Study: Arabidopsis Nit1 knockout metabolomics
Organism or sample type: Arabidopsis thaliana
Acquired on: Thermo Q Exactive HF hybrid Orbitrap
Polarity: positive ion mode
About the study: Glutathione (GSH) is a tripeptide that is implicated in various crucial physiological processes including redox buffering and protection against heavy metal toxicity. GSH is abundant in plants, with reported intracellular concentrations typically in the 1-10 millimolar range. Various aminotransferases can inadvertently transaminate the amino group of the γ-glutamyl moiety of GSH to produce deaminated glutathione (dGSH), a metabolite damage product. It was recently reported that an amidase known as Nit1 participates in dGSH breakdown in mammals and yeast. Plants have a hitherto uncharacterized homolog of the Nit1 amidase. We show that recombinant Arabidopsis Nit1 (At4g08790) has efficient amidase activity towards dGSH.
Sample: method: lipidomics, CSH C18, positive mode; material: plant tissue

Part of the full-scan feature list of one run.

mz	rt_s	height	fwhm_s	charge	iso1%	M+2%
746.5750	320	2.3e6	4	1	36	-
685.5543	320	1.4e6	4	1	48	-
436.3425	320	1.2e6	10	1	35	-
820.5838	320	7.9e5	3	-	-	-
708.6311	320	7.8e5	5	-	-	-
583.4158	320	7.1e5	3	-	-	-
866.5894	320	6.8e5	5	1	44	-
688.4924	320	6.4e5	4	1	35	-
645.5613	320	6.4e5	3	1	41	-
627.5507	320	5.4e5	3	1	34	-
786.6012	320	4.9e6	3	1	42	10
605.5152	320	7.0e5	3	-	-	-
786.5049	321	8.1e5	3	1	46	-
233.1124	321	6.1e5	6	-	-	-
445.3681	321	3.4e6	5	1	30	-
812.5806	321	2.1e6	4	1	55	-
406.7941	321	2.0e6	4	2	49	-
933.5748	321	5.7e5	3	1	60	-
214.0804	322	1.3e6	4	-	-	-
214.1015	322	1.1e6	12	-	-	-
159.0305	322	7.3e5	15	-	-	-
551.5041	323	2.0e6	2	1	46	-
423.3991	323	1.9e6	3	1	31	-
484.4519	323	1.2e6	3	1	34	-
512.4834	323	9.0e5	3	1	52	-
691.6153	323	6.8e5	3	-	-	-
203.1796	323	6.4e5	3	-	-	-
903.5640	323	5.8e5	10	-	-	-
477.4463	323	5.5e5	3	-	-	-
664.6035	324	3.3e6	3	1	61	16
815.5654	324	3.2e6	2	1	51	11
810.6093	324	3.0e6	3	1	54	-
669.5592	324	2.8e6	3	1	57	12
692.6365	324	2.7e6	3	1	58	17
745.5932	324	1.8e6	4	-	-	-
522.5981	324	1.6e6	3	1	49	-
567.4206	324	1.4e6	3	1	41	-
801.6604	324	1.1e6	3	-	-	-
740.5472	324	8.8e5	3	1	46	-
441.4098	324	7.5e5	3	1	34	-
350.2547	324	6.6e5	25	-	-	-
217.1952	324	5.7e5	3	-	-	-
660.5580	324	5.3e6	3	1	46	12
615.4993	324	2.9e6	3	1	41	-
538.5204	324	1.2e6	3	1	39	-
653.4544	324	7.7e5	2	-	-	-
478.3897	324	7.6e5	6	1	37	-
923.5190	324	7.2e5	2	1	82	65
597.4887	324	6.7e5	3	-	-	-
806.5328	324	5.4e5	2	1	58	-
788.6263	324	4.8e6	4	1	56	-
659.5368	324	1.3e6	3	-	-	-
158.1284	324	7.9e5	3	-	-	-
814.6397	326	2.3e6	6	1	39	-
773.5319	326	1.9e6	5	1	61	13
684.5582	326	9.9e5	3	-	-	-
626.5732	326	9.5e5	4	1	32	-
931.5626	326	8.4e5	4	1	61	-
763.6759	326	6.1e5	6	1	49	-
796.6056	326	5.9e5	2	-	-	-
190.1486	326	4.2e6	3	2	12	-
190.3938	326	2.9e6	3	-	-	-
190.3993	326	1.9e6	3	-	-	-
489.3947	326	1.2e6	4	-	-	-
184.0736	327	9.9e5	3	-	-	-
718.5372	327	6.9e5	3	-	-	-
209.0811	327	6.6e5	6	-	-	-
593.5147	327	4.8e6	3	1	41	19
311.2584	327	4.2e6	3	1	21	-
577.5199	327	2.3e6	3	1	46	-
131.1626	327	1.5e6	17	-	-	-
193.1506	327	8.9e5	3	-	-	-
755.5670	327	8.1e5	3	-	-	-
193.3959	327	6.5e5	3	-	-	-
800.6252	327	4.9e6	3	1	54	16
193.1450	327	1.5e6	3	-	-	-
793.5236	327	1.3e6	3	1	33	-
263.2374	327	1.0e6	2	-	-	-
610.5419	327	9.0e5	3	-	-	-
746.5978	327	8.6e5	4	-	-	-
191.0705	327	5.3e5	6	-	-	-
745.6664	328	7.8e5	5	-	-	-
756.5545	328	1.5e6	4	1	58	-
477.4464	329	1.0e6	3	-	-	-
512.4834	329	3.8e6	4	1	42	10
1194.8195	330	4.3e6	3	1	79	32
578.5126	330	5.4e5	3	-	-	-
556.5310	331	3.9e6	4	1	39	7
680.5992	331	1.6e6	4	1	47	-
826.6411	331	1.1e6	2	1	50	-
601.5193	331	6.8e5	2	1	31	-
692.5237	331	5.7e5	4	1	53	-
929.5053	332	2.3e6	4	1	77	33
594.5104	332	1.9e6	3	1	42	12
619.5304	332	1.1e6	3	1	54	-
906.5166	332	1.0e6	2	-	-	-
226.8767	332	6.4e5	3	2	33	-
834.2212	332	6.2e5	2	1	61	51
800.6564	332	6.0e5	5	1	70	13
552.4331	333	1.6e6	4	1	52	18
